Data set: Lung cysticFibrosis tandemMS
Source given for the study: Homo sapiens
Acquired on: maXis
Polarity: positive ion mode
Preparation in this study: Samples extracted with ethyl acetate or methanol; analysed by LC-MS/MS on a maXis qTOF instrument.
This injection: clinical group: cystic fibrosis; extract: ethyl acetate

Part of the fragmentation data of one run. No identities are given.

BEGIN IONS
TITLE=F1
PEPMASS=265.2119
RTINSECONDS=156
198.154 77
198.929 26
206.174 22
207.158 49
214.178 22
234.049 23
235.175 58
244.179 100
253.195 29
256.189 23
END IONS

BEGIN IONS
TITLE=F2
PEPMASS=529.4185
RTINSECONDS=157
207.040 69
319.857 75
341.389 82
357.657 61
376.293 61
413.319 71
466.498 76
487.355 81
488.350 66
526.299 100
END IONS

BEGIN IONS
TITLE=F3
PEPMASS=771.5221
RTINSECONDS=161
422.246 26
479.307 27
498.331 20
551.390 23
574.411 26
595.390 100
596.394 32
597.387 25
613.395 47
614.395 25
END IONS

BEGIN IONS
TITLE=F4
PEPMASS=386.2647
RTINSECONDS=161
97.067 21
132.108 20
300.221 30
304.212 100
304.710 68
305.212 51
348.873 19
383.265 50
383.762 29
384.191 37
END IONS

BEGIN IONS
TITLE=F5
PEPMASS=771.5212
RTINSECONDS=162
422.246 22
441.252 13
573.414 29
574.410 21
595.398 100
596.395 51
613.398 31
614.391 20
655.403 22
767.512 17
END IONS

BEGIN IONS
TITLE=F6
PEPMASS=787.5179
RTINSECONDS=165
422.285 37
438.280 21
499.308 20
524.322 22
614.384 100
615.384 19
710.440 43
726.438 76
727.442 46
769.484 39
END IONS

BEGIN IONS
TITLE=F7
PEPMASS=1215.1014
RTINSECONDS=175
158.976 14
275.039 100
276.043 25
277.037 55
278.036 12
279.039 20
292.067 27
293.068 12
294.064 28
296.067 12
END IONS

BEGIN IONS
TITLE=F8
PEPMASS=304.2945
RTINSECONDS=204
110.106 20
152.997 20
158.977 55
174.080 20
240.072 21
256.262 100
257.265 29
275.042 63
287.276 23
295.073 21
END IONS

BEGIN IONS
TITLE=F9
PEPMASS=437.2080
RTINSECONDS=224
160.970 83
183.065 91
279.065 97
319.868 82
329.854 97
341.745 89
360.389 100
370.892 97
397.177 88
413.227 94
END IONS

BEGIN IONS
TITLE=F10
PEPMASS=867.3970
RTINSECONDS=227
419.903 7
452.180 10
453.168 100
454.170 37
455.169 11
486.789 9
754.072 7
774.969 8
788.810 7
823.296 7
END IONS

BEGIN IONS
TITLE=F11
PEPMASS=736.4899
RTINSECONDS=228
307.975 7
385.891 8
435.425 10
437.124 10
437.192 100
438.192 54
477.024 9
543.870 8
615.527 12
635.755 9
END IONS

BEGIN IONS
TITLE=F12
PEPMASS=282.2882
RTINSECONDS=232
97.102 65
121.071 56
177.156 49
215.019 46
237.115 49
238.102 46
240.219 46
248.253 46
253.265 47
264.268 100
END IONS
